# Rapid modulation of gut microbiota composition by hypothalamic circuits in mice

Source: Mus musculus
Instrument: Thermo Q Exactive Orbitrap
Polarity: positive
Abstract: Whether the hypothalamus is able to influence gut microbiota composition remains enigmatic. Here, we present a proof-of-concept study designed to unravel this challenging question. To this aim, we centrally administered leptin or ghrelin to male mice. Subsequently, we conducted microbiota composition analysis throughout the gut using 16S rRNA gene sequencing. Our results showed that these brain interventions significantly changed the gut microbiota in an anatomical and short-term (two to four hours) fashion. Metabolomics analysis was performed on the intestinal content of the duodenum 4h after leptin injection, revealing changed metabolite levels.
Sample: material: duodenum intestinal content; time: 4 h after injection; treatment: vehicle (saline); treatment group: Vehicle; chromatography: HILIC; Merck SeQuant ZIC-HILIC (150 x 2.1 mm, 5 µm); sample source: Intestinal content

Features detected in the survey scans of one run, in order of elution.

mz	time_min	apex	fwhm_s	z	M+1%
241.0016	27.03	1.3e5	237	-	-
521.5121	27.03	9.9e4	179	-	-
250.9028	27.03	7.4e4	58	-	-
181.8993	27.03	6.9e4	193	-	-
215.9794	27.03	6.6e4	192	-	-
189.8882	27.03	4.3e4	58	-	-
223.8838	27.03	4.1e4	45	-	-
148.9934	27.08	7.0e5	292	-	-
83.0400	27.08	2.1e5	23	-	-
82.0527	27.08	8.3e4	58	-	-
425.3370	27.08	6.8e4	99	-	-
249.8437	27.08	5.6e4	141	-	-
307.8023	27.08	3.5e4	128	-	-
79.9898	27.14	5.3e5	52	-	-
61.0399	27.14	3.7e5	68	-	-
108.0682	27.19	5.6e5	51	-	-
110.0600	27.19	6.9e4	125	-	-
167.9224	27.24	6.1e4	244	-	-
247.8468	27.24	5.4e4	109	-	-
125.9388	27.24	4.6e4	128	-	-
257.9337	27.24	3.9e4	180	-	-
221.0255	27.24	3.7e4	16	-	-
159.1128	27.24	3.7e4	186	-	-
154.0610	27.35	4.4e4	128	-	-
116.0706	27.41	1.6e6	61	-	-
137.0458	27.41	1.3e6	64	-	-
104.0706	27.41	1.2e6	80	-	-
123.0552	27.41	8.8e5	638	-	-
76.0394	27.41	7.5e5	26	-	-
74.0601	27.41	5.6e5	64	-	-
72.0809	27.41	4.9e5	80	-	-
60.0811	27.41	3.7e5	48	-	-
66.0340	27.41	2.5e5	321	-	-
114.0622	27.41	1.6e5	71	-	-
213.1233	27.41	3.9e4	150	-	-
130.1590	27.46	7.0e5	35	-	-
96.0637	27.46	4.5e5	77	-	-
61.0399	27.46	4.1e5	22	-	-
172.9563	27.46	2.1e5	256	-	-
230.9148	27.46	1.6e5	218	-	-
